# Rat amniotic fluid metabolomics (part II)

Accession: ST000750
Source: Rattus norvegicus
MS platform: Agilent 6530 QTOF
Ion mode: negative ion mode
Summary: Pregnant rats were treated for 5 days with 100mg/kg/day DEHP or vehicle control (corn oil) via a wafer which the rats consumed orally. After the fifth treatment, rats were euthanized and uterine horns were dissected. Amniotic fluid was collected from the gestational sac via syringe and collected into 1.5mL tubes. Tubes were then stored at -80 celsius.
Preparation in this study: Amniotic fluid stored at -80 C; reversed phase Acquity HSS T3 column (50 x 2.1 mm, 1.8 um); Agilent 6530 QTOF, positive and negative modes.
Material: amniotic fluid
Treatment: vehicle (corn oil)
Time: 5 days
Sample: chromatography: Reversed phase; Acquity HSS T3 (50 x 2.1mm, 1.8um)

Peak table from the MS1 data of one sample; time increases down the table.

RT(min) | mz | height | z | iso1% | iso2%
17.32 | 420.247 | 1.1e3 | - | - | -
17.32 | 230.954 | 1.0e3 | - | - | -
17.33 | 311.184 | 1.0e3 | - | - | -
17.36 | 187.133 | 1.2e3 | - | - | -
17.36 | 372.903 | 1.1e3 | - | - | -
17.37 | 238.078 | 2.1e3 | - | - | -
17.38 | 194.081 | 1.1e3 | - | - | -
17.38 | 178.972 | 1.1e3 | - | - | -
17.39 | 279.865 | 1.1e3 | - | - | -
17.40 | 225.066 | 1.6e3 | - | - | -
17.40 | 221.842 | 1.1e3 | - | - | -
17.41 | 293.175 | 3.5e3 | 1 | 20 | -
17.42 | 207.932 | 1.4e3 | - | - | -
17.44 | 265.850 | 1.5e3 | - | - | -
17.44 | 175.959 | 1.3e3 | - | - | -
17.44 | 269.841 | 1.1e3 | - | - | -
17.45 | 440.888 | 1.1e3 | - | - | -
17.47 | 294.886 | 9.9e2 | - | - | -
17.48 | 125.873 | 9.4e2 | - | - | -
17.49 | 217.866 | 1.3e3 | - | - | -
17.49 | 230.955 | 1.3e3 | - | - | -
17.51 | 235.858 | 9.6e2 | - | - | -
17.51 | 221.843 | 1.2e3 | - | - | -
17.51 | 234.911 | 9.5e2 | - | - | -
17.52 | 531.308 | 1.0e3 | - | - | -
17.54 | 541.338 | 1.5e3 | 1 | 50 | -
17.54 | 215.164 | 1.2e3 | - | - | -
17.55 | 129.936 | 1.2e3 | - | - | -
17.58 | 178.967 | 1.2e3 | - | - | -
17.60 | 265.852 | 1.5e3 | - | - | -
17.61 | 225.066 | 1.4e3 | - | - | -
17.61 | 267.848 | 1.3e3 | - | - | -
17.62 | 309.171 | 1.9e3 | - | - | -
17.65 | 417.223 | 1.0e3 | - | - | -
17.68 | 215.869 | 1.7e3 | - | - | -
17.69 | 361.163 | 1.9e3 | 1 | 21 | -
17.69 | 178.971 | 1.1e3 | - | - | -
17.69 | 351.135 | 9.1e2 | - | - | -
17.70 | 281.863 | 1.1e3 | - | - | -
17.71 | 279.864 | 1.3e3 | - | - | -
17.71 | 271.836 | 9.6e2 | - | - | -
17.72 | 498.289 | 1.5e3 | - | - | -
17.73 | 224.563 | 1.3e3 | - | - | -
17.74 | 173.926 | 1.5e3 | - | - | -
17.75 | 178.967 | 1.1e3 | - | - | -
17.76 | 136.894 | 9.9e2 | - | - | -
17.82 | 238.931 | 1.0e3 | - | - | -
17.84 | 94.925 | 9.2e2 | - | - | -
17.86 | 279.866 | 1.1e3 | - | - | -
17.86 | 230.957 | 9.8e2 | - | - | -
17.90 | 235.924 | 1.2e3 | - | - | -
17.92 | 265.852 | 1.7e3 | - | - | -
17.92 | 233.862 | 1.4e3 | - | - | -
17.93 | 293.175 | 2.0e3 | - | - | -
17.94 | 134.865 | 2.2e3 | - | - | -
17.94 | 215.165 | 1.6e3 | - | - | -
17.94 | 440.888 | 1.3e3 | - | - | -
17.97 | 243.160 | 2.1e3 | - | - | -
17.97 | 525.341 | 1.4e3 | 1 | 54 | -
17.97 | 224.562 | 1.0e3 | - | - | -
17.98 | 525.345 | 1.7e3 | 1 | 44 | -
17.98 | 207.932 | 1.4e3 | - | - | -
17.98 | 175.959 | 1.1e3 | - | - | -
17.98 | 515.314 | 1.0e3 | - | - | -
17.99 | 279.866 | 1.1e3 | - | - | -
17.99 | 211.917 | 9.4e2 | - | - | -
18.00 | 267.849 | 1.3e3 | - | - | -
18.01 | 309.169 | 1.2e3 | - | - | -
18.02 | 238.080 | 1.4e3 | 2 | 34 | -
18.06 | 170.942 | 9.4e2 | - | - | -
18.08 | 129.973 | 1.0e3 | - | - | -
18.09 | 238.078 | 2.3e3 | - | - | -
18.09 | 300.902 | 1.2e3 | - | - | -
18.11 | 221.846 | 1.0e3 | - | - | -
18.11 | 146.937 | 1.2e3 | - | - | -
18.11 | 170.870 | 1.0e3 | - | - | -
18.11 | 211.920 | 9.0e2 | - | - | -
18.12 | 239.080 | 9.4e2 | - | - | -
18.15 | 170.942 | 9.8e2 | - | - | -
18.16 | 279.869 | 1.1e3 | - | - | -
18.16 | 146.934 | 1.3e3 | - | - | -
18.16 | 136.894 | 9.9e2 | - | - | -
18.16 | 238.930 | 9.1e2 | - | - | -
18.17 | 269.840 | 9.4e2 | - | - | -
18.19 | 154.987 | 9.7e2 | - | - | -
18.21 | 531.309 | 2.2e3 | 1 | 36 | 43
18.22 | 541.339 | 4.6e3 | 1 | 32 | -
18.25 | 219.847 | 1.9e3 | - | - | -
18.25 | 224.564 | 1.2e3 | - | - | -
18.26 | 152.979 | 1.4e3 | - | - | -
18.27 | 255.821 | 1.1e3 | - | - | -
18.28 | 230.956 | 9.6e2 | - | - | -
18.29 | 682.151 | 1.1e3 | - | - | -
18.31 | 187.875 | 9.2e2 | - | - | -
18.32 | 134.892 | 1.7e3 | - | - | -
18.32 | 154.974 | 9.2e2 | - | - | -
18.33 | 345.205 | 1.9e3 | 1 | 32 | -
18.34 | 227.165 | 9.1e2 | - | - | -
18.35 | 345.209 | 2.3e3 | 1 | 26 | -
18.37 | 631.240 | 2.0e3 | 1 | 37 | -
18.37 | 287.080 | 1.1e3 | - | - | -
18.39 | 257.048 | 9.0e2 | - | - | -
18.41 | 238.932 | 1.1e3 | - | - | -
18.43 | 221.843 | 1.2e3 | - | - | -
18.44 | 229.876 | 9.6e2 | - | - | -
18.44 | 176.958 | 9.2e2 | - | - | -
18.47 | 229.180 | 9.5e2 | - | - | -
18.47 | 271.834 | 9.3e2 | - | - | -
18.47 | 440.889 | 1.2e3 | - | - | -
18.49 | 982.990 | 3.8e3 | 1 | 25 | -
18.52 | 582.270 | 1.1e3 | 1 | 42 | -
18.52 | 207.933 | 1.0e3 | - | - | -
18.52 | 203.886 | 9.6e2 | - | - | -
18.52 | 239.085 | 9.2e2 | - | - | -
18.54 | 149.994 | 4.8e3 | 1 | 8 | -
18.54 | 968.007 | 3.0e3 | - | - | -
18.54 | 134.892 | 1.7e3 | - | - | -
18.54 | 219.847 | 1.5e3 | - | - | -
18.54 | 146.932 | 1.1e3 | - | - | -
18.55 | 248.961 | 2.2e3 | - | - | -
18.55 | 280.622 | 1.5e3 | - | - | -
18.55 | 217.865 | 1.2e3 | - | - | -
18.55 | 516.285 | 1.1e3 | - | - | -
18.56 | 270.207 | 4.4e3 | 1 | 22 | -
18.56 | 136.861 | 9.5e2 | - | - | -
18.57 | 300.902 | 1.3e3 | - | - | -
18.57 | 805.984 | 3.0e3 | - | - | -
18.58 | 269.843 | 9.4e2 | - | - | -
18.59 | 172.868 | 1.0e3 | - | - | -
18.61 | 134.865 | 1.9e3 | - | - | -
18.61 | 192.928 | 9.8e2 | - | - | -
18.62 | 279.867 | 1.3e3 | - | - | -
18.62 | 541.338 | 4.8e3 | 1 | 36 | -
18.62 | 531.308 | 2.3e3 | 1 | 38 | 44
18.63 | 211.917 | 1.1e3 | - | - | -
18.63 | 235.857 | 9.5e2 | - | - | -
18.64 | 395.244 | 1.8e3 | - | - | -
18.64 | 431.220 | 1.6e3 | 1 | 24 | -
18.64 | 178.969 | 1.0e3 | - | - | -
18.66 | 283.112 | 1.7e3 | - | - | -
18.66 | 207.929 | 1.3e3 | - | - | -
18.67 | 288.619 | 9.0e2 | - | - | -
18.67 | 255.822 | 1.4e3 | - | - | -
18.68 | 235.924 | 1.0e3 | - | - | -
18.69 | 581.241 | 1.4e3 | - | - | -
18.69 | 215.165 | 1.0e3 | - | - | -
18.70 | 217.867 | 1.1e3 | - | - | -
18.71 | 225.067 | 1.5e3 | - | - | -
18.72 | 440.886 | 1.2e3 | - | - | -
18.72 | 271.836 | 9.5e2 | - | - | -
18.73 | 225.066 | 1.7e3 | - | - | -
18.73 | 178.964 | 1.1e3 | - | - | -
18.74 | 300.903 | 1.3e3 | - | - | -
18.77 | 207.933 | 1.1e3 | - | - | -
18.77 | 154.990 | 1.1e3 | - | - | -
18.78 | 291.159 | 1.2e3 | - | - | -
18.79 | 146.931 | 1.1e3 | - | - | -
18.79 | 235.858 | 1.0e3 | - | - | -
18.79 | 136.891 | 9.6e2 | - | - | -
18.80 | 128.950 | 1.0e3 | - | - | -
18.81 | 349.167 | 3.8e3 | 1 | 26 | -
18.82 | 132.944 | 9.4e2 | - | - | -
18.82 | 119.944 | 9.1e2 | - | - | -
18.83 | 134.892 | 2.2e3 | - | - | -
18.84 | 217.865 | 1.2e3 | - | - | -
18.87 | 322.216 | 1.2e3 | - | - | -
18.87 | 446.904 | 9.2e2 | - | - | -
18.87 | 211.918 | 9.2e2 | - | - | -
18.87 | 203.885 | 1.1e3 | - | - | -
18.89 | 233.862 | 1.3e3 | - | - | -
18.90 | 154.973 | 1.3e3 | - | - | -
18.90 | 155.000 | 1.0e3 | - | - | -
18.93 | 609.325 | 1.9e3 | 1 | 40 | -
18.93 | 267.848 | 1.2e3 | - | - | -
18.94 | 134.884 | 2.5e3 | - | - | -
18.94 | 627.285 | 2.3e3 | 1 | 56 | -
18.94 | 221.843 | 1.1e3 | - | - | -
18.94 | 329.177 | 1.0e3 | - | - | -
18.94 | 132.940 | 9.3e2 | - | - | -
18.94 | 599.297 | 9.1e2 | - | - | -
18.95 | 225.065 | 1.6e3 | - | - | -
18.97 | 464.302 | 4.0e3 | 1 | 36 | -
18.97 | 146.934 | 1.4e3 | - | - | -
18.98 | 201.889 | 1.5e3 | - | - | -
18.98 | 267.846 | 1.1e3 | - | - | -
18.99 | 281.863 | 9.8e2 | - | - | -
19.00 | 293.176 | 1.2e3 | - | - | -
19.02 | 230.953 | 9.2e2 | - | - | -
19.02 | 239.903 | 9.2e2 | - | - | -
19.05 | 178.963 | 9.9e2 | - | - | -
19.05 | 288.618 | 9.4e2 | - | - | -
19.07 | 132.944 | 9.3e2 | - | - | -
19.07 | 217.868 | 9.1e2 | - | - | -
19.07 | 294.885 | 9.1e2 | - | - | -
19.07 | 387.286 | 1.0e3 | - | - | -
19.07 | 170.871 | 9.6e2 | - | - | -
19.08 | 233.863 | 1.4e3 | - | - | -
19.08 | 129.972 | 1.1e3 | - | - | -
19.08 | 525.343 | 9.5e2 | - | - | -
19.09 | 232.915 | 1.9e3 | - | - | -
